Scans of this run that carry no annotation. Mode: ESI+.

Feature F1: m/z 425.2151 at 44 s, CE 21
abundant, over 20% | 158.9640, 203.0850, 425.2148
less abundant, 5 to 20% | 111.8629, 315.1032, 345.7643, 376.2693

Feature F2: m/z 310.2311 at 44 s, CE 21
abundant, over 20% | 125.1072, 202.0776, 207.1854, 310.2314
less abundant, 5 to 20% | 68.0874, 78.8908, 82.0826, 84.0043, 143.9270, 254.0111

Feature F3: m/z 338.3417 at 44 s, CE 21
abundant, over 20% | 202.0775, 338.3417
less abundant, 5 to 20% | 70.9907, 99.0821, 102.0205, 159.0217, 203.0843, 242.2944, 244.7510

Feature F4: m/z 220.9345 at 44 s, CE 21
abundant, over 20% | 70.0357, 90.9766, 161.0960, 165.0546, 192.2128, 201.1523, 220.9342

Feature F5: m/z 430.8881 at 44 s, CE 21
abundant, over 20% | 98.9841, 158.9639, 202.0773
less abundant, 5 to 20% | 105.8470, 140.0736, 145.0455, 203.0837, 361.0255

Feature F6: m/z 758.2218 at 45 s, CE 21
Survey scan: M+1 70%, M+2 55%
abundant, over 20% | 299.0613, 758.2214
less abundant, 5 to 20% | 149.0448, 202.0777, 221.0849, 225.0429, 239.0951, 281.0511, 341.0175, 355.0698, 359.0286, 415.0363, 429.0898, 503.1063
low abundance, up to 5% | 209.9304, 344.9760, 636.8083, 669.7128

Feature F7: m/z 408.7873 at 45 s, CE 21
abundant, over 20% | 70.4263, 82.3137, 94.6863, 101.0111, 106.8433, 187.0789, 387.8806

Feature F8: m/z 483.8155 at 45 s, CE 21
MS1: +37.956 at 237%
abundant, over 20% | 202.0776
less abundant, 5 to 20% | 57.8897, 85.1102, 142.1002, 203.0828, 231.9710

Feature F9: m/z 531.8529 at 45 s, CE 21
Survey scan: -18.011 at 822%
abundant, over 20% | 82.0446, 97.0694, 207.9778, 242.2124, 279.1197, 456.4976

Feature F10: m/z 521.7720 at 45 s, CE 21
abundant, over 20% | 100.1280, 202.0778
less abundant, 5 to 20% | 56.0850, 60.0592, 154.1203, 203.0831, 379.1748, 467.9351, 521.7772

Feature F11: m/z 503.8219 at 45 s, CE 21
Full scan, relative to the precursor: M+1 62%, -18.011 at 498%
abundant, over 20% | 202.0784
less abundant, 5 to 20% | 62.0901, 72.0383, 372.2155

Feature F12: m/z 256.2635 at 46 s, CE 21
abundant, over 20% | 256.2634
less abundant, 5 to 20% | 194.0094, 202.0773
low abundance, up to 5% | 171.1483, 181.7769, 203.0855

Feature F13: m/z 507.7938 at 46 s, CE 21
abundant, over 20% | 55.9696, 121.9147, 202.0775, 203.0838, 392.1609, 469.6571, 496.2607

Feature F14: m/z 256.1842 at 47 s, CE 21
abundant, over 20% | 256.1840
less abundant, 5 to 20% | 194.0093
low abundance, up to 5% | 92.0919, 95.1025, 103.1192, 108.8585, 160.9253, 207.9641

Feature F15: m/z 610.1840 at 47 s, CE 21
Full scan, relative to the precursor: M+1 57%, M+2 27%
abundant, over 20% | 355.0699, 610.1838
less abundant, 5 to 20% | 66.9584, 121.0940, 221.0840, 239.0955, 259.9853, 268.9059, 281.0518, 299.0619, 334.1282, 363.2619, 395.1966, 406.6969, 458.5005, 551.4791

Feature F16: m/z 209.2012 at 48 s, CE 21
abundant, over 20% | 209.2012
low abundance, up to 5% | 62.0706, 95.9784, 107.0438, 118.8499, 123.0209, 149.0235

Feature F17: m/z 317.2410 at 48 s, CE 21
abundant, over 20% | 60.9442, 79.9033, 86.0450, 102.1279, 160.8016, 203.1434, 206.8044, 209.9884, 302.7551

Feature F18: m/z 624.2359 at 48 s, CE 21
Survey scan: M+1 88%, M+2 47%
abundant, over 20% | 67.9722, 148.8504, 182.9079, 221.0843, 239.0943, 295.1029, 320.8123, 624.2360

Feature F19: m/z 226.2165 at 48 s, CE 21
abundant, over 20% | 90.9768, 154.1590, 158.9640, 226.2148
less abundant, 5 to 20% | 58.9614

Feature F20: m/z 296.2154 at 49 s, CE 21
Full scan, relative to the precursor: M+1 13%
abundant, over 20% | 125.1074, 207.1852, 296.2153
less abundant, 5 to 20% | 90.9768, 115.0147

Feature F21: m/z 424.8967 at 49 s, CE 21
abundant, over 20% | 125.1110, 158.9641, 194.8150, 197.0569, 209.2430, 292.2007, 421.9445, 424.8972

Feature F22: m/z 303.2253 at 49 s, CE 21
abundant, over 20% | 102.1277, 106.0672, 202.0596, 203.0851, 214.9221

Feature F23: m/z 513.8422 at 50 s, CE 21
abundant, over 20% | 64.9314, 160.8593, 171.0312, 202.0656, 203.0850, 375.6660, 467.8405, 471.7960, 489.8058
less abundant, 5 to 20% | 357.0450

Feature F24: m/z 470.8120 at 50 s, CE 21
abundant, over 20% | 128.1155, 146.9354, 203.0849
less abundant, 5 to 20% | 65.9830, 68.0739, 183.9030, 186.1873, 319.2379, 369.1555

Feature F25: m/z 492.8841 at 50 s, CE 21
abundant, over 20% | 102.1276, 158.9640, 203.0851
less abundant, 5 to 20% | 75.8981, 119.9339, 210.8513, 220.9339, 234.0876, 267.2831, 269.9219, 281.8903, 299.3653, 356.1626, 492.8815

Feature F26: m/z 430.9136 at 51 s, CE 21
abundant, over 20% | 55.0735, 63.0196, 134.0174, 146.0928, 158.9641, 176.2168, 208.9505, 228.0774

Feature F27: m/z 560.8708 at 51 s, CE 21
abundant, over 20% | 104.0051, 105.0328, 116.0106, 158.9643, 236.7326, 332.9501, 424.8965

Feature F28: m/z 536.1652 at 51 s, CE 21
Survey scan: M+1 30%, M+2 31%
abundant, over 20% | 203.0860, 299.0612, 415.0351, 536.1647
less abundant, 5 to 20% | 68.0010, 69.0420, 88.1115, 150.8344, 192.8479

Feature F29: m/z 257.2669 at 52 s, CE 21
abundant, over 20% | 203.0852, 257.2667
less abundant, 5 to 20% | 68.0492, 78.9859

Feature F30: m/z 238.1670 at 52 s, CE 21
abundant, over 20% | 238.1670
less abundant, 5 to 20% | 55.0386, 76.0397, 131.0856, 132.0889

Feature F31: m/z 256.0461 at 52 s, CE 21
abundant, over 20% | 194.0091, 256.0457
less abundant, 5 to 20% | 58.9208, 65.9728, 95.8640, 100.9127, 129.1504, 219.8080

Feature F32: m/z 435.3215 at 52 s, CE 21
abundant, over 20% | 203.0853
less abundant, 5 to 20% | 68.6339, 69.6843

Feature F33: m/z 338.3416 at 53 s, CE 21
abundant, over 20% | 203.0857, 338.3421
less abundant, 5 to 20% | 77.0539, 102.9939, 151.0081, 244.0626, 260.0964

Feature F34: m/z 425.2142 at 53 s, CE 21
abundant, over 20% | 158.9639, 425.2146
less abundant, 5 to 20% | 100.0176, 109.9582, 141.8951, 161.1976, 265.1461

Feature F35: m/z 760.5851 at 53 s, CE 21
abundant, over 20% | 149.0449, 184.0735, 281.0517, 299.0621, 301.0599, 341.0190, 355.0680, 357.0672, 359.0292, 361.0261, 415.0359, 417.0339, 418.0338, 429.0875, 431.0877, 505.1046, 585.8821, 760.5837

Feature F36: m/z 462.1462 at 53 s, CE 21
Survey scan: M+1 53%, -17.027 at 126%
abundant, over 20% | 155.0400, 163.1070, 179.1389, 203.8213, 393.3969

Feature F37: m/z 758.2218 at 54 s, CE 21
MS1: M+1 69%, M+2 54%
abundant, over 20% | 299.0617, 758.2214
less abundant, 5 to 20% | 149.0450, 221.0848, 225.0427, 281.0512, 341.0181, 355.0696, 359.0287, 415.0369, 429.0881, 503.1073
low abundance, up to 5% | 90.0317, 167.0557, 206.8444, 239.0948, 352.1856, 531.3324

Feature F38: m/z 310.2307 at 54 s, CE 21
abundant, over 20% | 203.0850, 207.1858, 310.2315
less abundant, 5 to 20% | 80.0201, 109.9658, 125.1292

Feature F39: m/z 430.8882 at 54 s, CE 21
abundant, over 20% | 98.9841, 158.9642, 203.0858, 430.8861
less abundant, 5 to 20% | 63.0929, 66.9168, 90.0094, 208.9533, 312.7167, 346.2470

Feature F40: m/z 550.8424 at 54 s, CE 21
abundant, over 20% | 63.6569, 64.6855, 65.6102, 67.7502, 78.6648, 92.5002, 110.9582, 113.2863, 170.1688, 185.7395, 197.3516, 488.4162

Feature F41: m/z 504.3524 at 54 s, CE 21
abundant, over 20% | 70.0189, 80.0111, 102.1274, 153.1306, 352.0021, 368.1193, 417.0812, 429.9094

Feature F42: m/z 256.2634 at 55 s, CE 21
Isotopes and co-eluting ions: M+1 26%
abundant, over 20% | 256.2633
less abundant, 5 to 20% | 194.0090
low abundance, up to 5% | 59.9822, 127.1509, 202.0656

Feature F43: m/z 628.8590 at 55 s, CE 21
abundant, over 20% | 108.1110, 158.9643, 188.9203, 254.8629, 361.4454, 487.4648, 538.4481, 540.2557, 560.5847

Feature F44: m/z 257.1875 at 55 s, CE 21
abundant, over 20% | 257.1875
less abundant, 5 to 20% | 62.9905, 70.9182, 78.0110, 109.1207, 194.0079, 223.8271

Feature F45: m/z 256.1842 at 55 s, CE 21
abundant, over 20% | 256.1842
less abundant, 5 to 20% | 194.0096, 203.0854
low abundance, up to 5% | 68.0272, 112.9527, 219.8043

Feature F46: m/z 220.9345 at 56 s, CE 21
abundant, over 20% | 65.0630, 66.9864, 90.9767, 159.0413

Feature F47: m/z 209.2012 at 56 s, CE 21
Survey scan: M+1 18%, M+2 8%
abundant, over 20% | 209.2011
less abundant, 5 to 20% | 203.0859
low abundance, up to 5% | 110.8490, 123.9496, 149.0236

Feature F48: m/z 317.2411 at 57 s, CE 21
abundant, over 20% | 102.1278, 203.0854, 299.1628
less abundant, 5 to 20% | 86.1041, 140.8377, 240.1550, 282.8298, 305.9297

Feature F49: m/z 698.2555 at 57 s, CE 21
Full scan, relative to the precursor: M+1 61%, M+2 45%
abundant, over 20% | 221.0843, 225.0437, 239.0954, 295.1036, 369.1234, 698.2542
less abundant, 5 to 20% | 162.9890, 206.9865, 283.3295, 293.8214, 414.1074, 484.2124, 514.7527

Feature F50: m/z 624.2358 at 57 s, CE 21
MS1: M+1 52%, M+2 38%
abundant, over 20% | 202.0774, 221.0848, 295.1030, 624.2366
less abundant, 5 to 20% | 89.0478, 98.9264, 104.8590, 105.9923, 147.8542, 203.0835, 239.0946, 439.8843, 618.2574

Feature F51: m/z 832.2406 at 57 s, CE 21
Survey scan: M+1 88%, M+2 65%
abundant, over 20% | 202.0772, 355.0699, 832.2402
less abundant, 5 to 20% | 203.0842, 221.0844, 239.0951, 253.1838, 281.0507, 282.7394, 299.0622, 359.0293, 379.7114, 415.0371
low abundance, up to 5% | 153.0031, 242.0043

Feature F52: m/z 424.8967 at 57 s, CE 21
abundant, over 20% | 133.0857, 158.9642, 202.0779, 288.9222, 424.8967
less abundant, 5 to 20% | 126.0715, 259.1847, 273.8576, 335.7429

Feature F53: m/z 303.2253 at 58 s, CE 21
abundant, over 20% | 74.0161, 84.9829, 102.1278, 149.9800, 185.0401, 201.1491, 202.0780, 233.1809

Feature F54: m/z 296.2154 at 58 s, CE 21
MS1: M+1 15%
abundant, over 20% | 125.1075, 202.0775, 207.1857, 296.2153
less abundant, 5 to 20% | 55.9104, 80.0268, 81.0012, 90.9768, 119.0279, 203.0857, 269.2923, 273.9831

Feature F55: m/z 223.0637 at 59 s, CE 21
abundant, over 20% | 149.0232, 202.0778, 223.0633
less abundant, 5 to 20% | 70.0149, 146.8504, 155.8405, 162.0898, 203.0849

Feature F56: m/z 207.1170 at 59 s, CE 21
abundant, over 20% | 202.0779, 207.1179
less abundant, 5 to 20% | 93.9802, 125.1074, 149.1323

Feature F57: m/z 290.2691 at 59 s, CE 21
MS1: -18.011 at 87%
abundant, over 20% | 202.0777, 240.7698, 290.2691
less abundant, 5 to 20% | 52.6862, 55.7131, 55.8780, 56.3101, 62.5474, 80.8340, 84.1631, 206.6281, 279.5616

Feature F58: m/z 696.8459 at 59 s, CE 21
abundant, over 20% | 202.0775
less abundant, 5 to 20% | 119.9701, 157.1458, 211.0005, 212.7705, 254.2583, 272.2379, 283.9736, 370.3028, 486.0282, 486.9822, 505.7136, 533.9240, 569.1379

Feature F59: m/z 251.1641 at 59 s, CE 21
abundant, over 20% | 202.0778, 251.1640
less abundant, 5 to 20% | 73.0508, 101.9388, 102.8695, 175.8954, 203.0856, 223.0750

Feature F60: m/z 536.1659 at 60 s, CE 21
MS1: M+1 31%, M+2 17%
abundant, over 20% | 64.9732, 101.9757, 105.9996, 159.9285, 171.8439, 233.8620, 255.3198, 299.0621, 358.1129, 415.0359, 536.1657

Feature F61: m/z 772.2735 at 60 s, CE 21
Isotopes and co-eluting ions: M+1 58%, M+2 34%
abundant, over 20% | 203.0851
less abundant, 5 to 20% | 104.8815, 157.1114, 236.9938, 264.1989, 313.1138, 417.2096, 490.7892, 646.9197, 772.2736

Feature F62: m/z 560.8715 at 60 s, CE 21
abundant, over 20% | 138.0860, 177.9745, 268.1347, 290.8571, 417.1953

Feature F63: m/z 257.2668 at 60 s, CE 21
abundant, over 20% | 257.2668
less abundant, 5 to 20% | 68.1000, 138.9473, 156.8705, 194.8512

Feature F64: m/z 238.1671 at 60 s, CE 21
abundant, over 20% | 238.1670
less abundant, 5 to 20% | 92.9474, 114.9477, 131.0856, 132.0891

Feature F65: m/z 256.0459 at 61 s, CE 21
abundant, over 20% | 194.0091, 256.0461
less abundant, 5 to 20% | 82.8732, 106.9932, 168.1648, 198.8333, 202.0657

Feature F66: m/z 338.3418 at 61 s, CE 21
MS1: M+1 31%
abundant, over 20% | 338.3416
less abundant, 5 to 20% | 53.8864, 54.0423, 59.8122, 60.2119, 60.4227, 81.2369, 82.2323, 207.7360

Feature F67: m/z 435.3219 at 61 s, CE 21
abundant, over 20% | 54.8669, 56.1825, 80.8909, 110.4415, 151.7560, 172.3325, 172.9668, 227.2372, 302.5021

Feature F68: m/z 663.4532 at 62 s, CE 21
abundant, over 20% | 193.9098, 281.9669, 360.3401, 495.2670, 551.3269, 607.3923, 624.4125, 663.4449

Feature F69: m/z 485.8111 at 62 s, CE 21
abundant, over 20% | 203.0853
less abundant, 5 to 20% | 103.0973, 118.8912, 218.1298, 237.2714, 408.3103, 412.9011

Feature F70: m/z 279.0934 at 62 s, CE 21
abundant, over 20% | 149.0231, 167.0338, 203.0854, 279.0927
less abundant, 5 to 20% | 71.0853, 80.9479, 92.0725

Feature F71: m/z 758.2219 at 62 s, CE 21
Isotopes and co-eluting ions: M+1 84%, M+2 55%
abundant, over 20% | 299.0617, 758.2211
less abundant, 5 to 20% | 149.0450, 203.0858, 221.0844, 225.0425, 239.0952, 281.0508, 341.0182, 355.0695, 359.0288, 415.0375, 429.0895, 503.1096
low abundance, up to 5% | 113.1126, 167.0552, 276.1276, 595.1649

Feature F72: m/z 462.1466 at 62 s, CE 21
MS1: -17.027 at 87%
abundant, over 20% | 135.9150, 135.9217, 144.8527, 183.8813, 359.0270

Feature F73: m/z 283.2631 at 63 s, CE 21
abundant, over 20% | 175.1629, 240.1278, 283.2629

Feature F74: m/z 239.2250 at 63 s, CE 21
abundant, over 20% | 60.9171, 95.9142, 102.1277, 166.1729, 190.9555, 202.0888, 234.7888

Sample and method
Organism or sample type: Homo sapiens; human cytomegalovirus
Mass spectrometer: Thermo Orbitrap Exploris 240
Preparation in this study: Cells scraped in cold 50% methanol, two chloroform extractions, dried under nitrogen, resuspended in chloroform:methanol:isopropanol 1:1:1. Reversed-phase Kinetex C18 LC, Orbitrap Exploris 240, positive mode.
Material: cultured primary fibroblast cells
Time: 72 hours post infection
Method: positive mode, reversed phase C18
Treatment: HCMV infection with vehicle (water)
Strain: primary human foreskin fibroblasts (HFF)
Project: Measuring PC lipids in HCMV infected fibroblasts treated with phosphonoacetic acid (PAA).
